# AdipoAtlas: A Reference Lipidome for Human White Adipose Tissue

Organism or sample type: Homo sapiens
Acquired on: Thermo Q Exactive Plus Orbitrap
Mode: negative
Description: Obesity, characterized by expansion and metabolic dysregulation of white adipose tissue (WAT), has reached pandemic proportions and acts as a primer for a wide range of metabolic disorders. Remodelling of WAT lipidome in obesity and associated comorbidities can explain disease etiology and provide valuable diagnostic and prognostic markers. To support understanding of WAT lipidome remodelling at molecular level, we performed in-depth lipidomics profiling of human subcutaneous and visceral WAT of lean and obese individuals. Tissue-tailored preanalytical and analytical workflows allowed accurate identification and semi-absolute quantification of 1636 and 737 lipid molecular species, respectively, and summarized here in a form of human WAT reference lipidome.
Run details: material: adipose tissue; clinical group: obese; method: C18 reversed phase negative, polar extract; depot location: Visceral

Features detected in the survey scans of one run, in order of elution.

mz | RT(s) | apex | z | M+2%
327.994 | 169 | 8.5e4 | - | -
319.962 | 169 | 4.0e4 | - | -
348.051 | 169 | 3.7e4 | - | -
325.202 | 170 | 6.3e4 | 1 | -
329.991 | 170 | 5.5e4 | - | -
291.103 | 170 | 5.2e4 | - | -
317.965 | 170 | 4.7e4 | - | -
157.123 | 171 | 8.7e4 | - | -
333.135 | 172 | 4.8e5 | 1 | 4
297.153 | 172 | 3.9e5 | 1 | 5
162.839 | 172 | 1.5e5 | - | -
350.126 | 172 | 1.2e5 | 1 | -
288.937 | 172 | 7.1e4 | - | -
503.201 | 172 | 4.0e4 | 1 | -
112.999 | 173 | 4.9e4 | - | -
197.808 | 173 | 4.3e4 | - | -
463.093 | 173 | 4.3e4 | - | -
411.078 | 173 | 4.1e4 | - | -
323.107 | 174 | 7.0e4 | - | -
469.110 | 174 | 5.1e4 | - | -
401.123 | 175 | 1.0e5 | - | -
395.106 | 175 | 6.2e4 | - | -
365.140 | 175 | 3.9e4 | - | -
187.861 | 176 | 4.1e4 | - | -
437.254 | 176 | 2.6e5 | 1 | -
288.937 | 176 | 7.0e4 | - | -
206.973 | 178 | 1.1e6 | - | -
288.937 | 181 | 7.5e4 | - | -
293.140 | 183 | 8.3e4 | - | -
384.862 | 184 | 6.2e4 | - | -
239.165 | 185 | 4.4e4 | - | -
171.139 | 186 | 1.4e5 | - | -
294.953 | 186 | 8.8e4 | - | -
299.919 | 188 | 4.5e4 | - | -
288.937 | 189 | 7.5e4 | - | -
660.168 | 190 | 1.1e5 | 1 | -
104.947 | 190 | 5.6e4 | - | -
132.868 | 191 | 1.3e6 | - | -
239.067 | 191 | 2.0e5 | - | -
322.166 | 191 | 7.3e4 | 1 | -
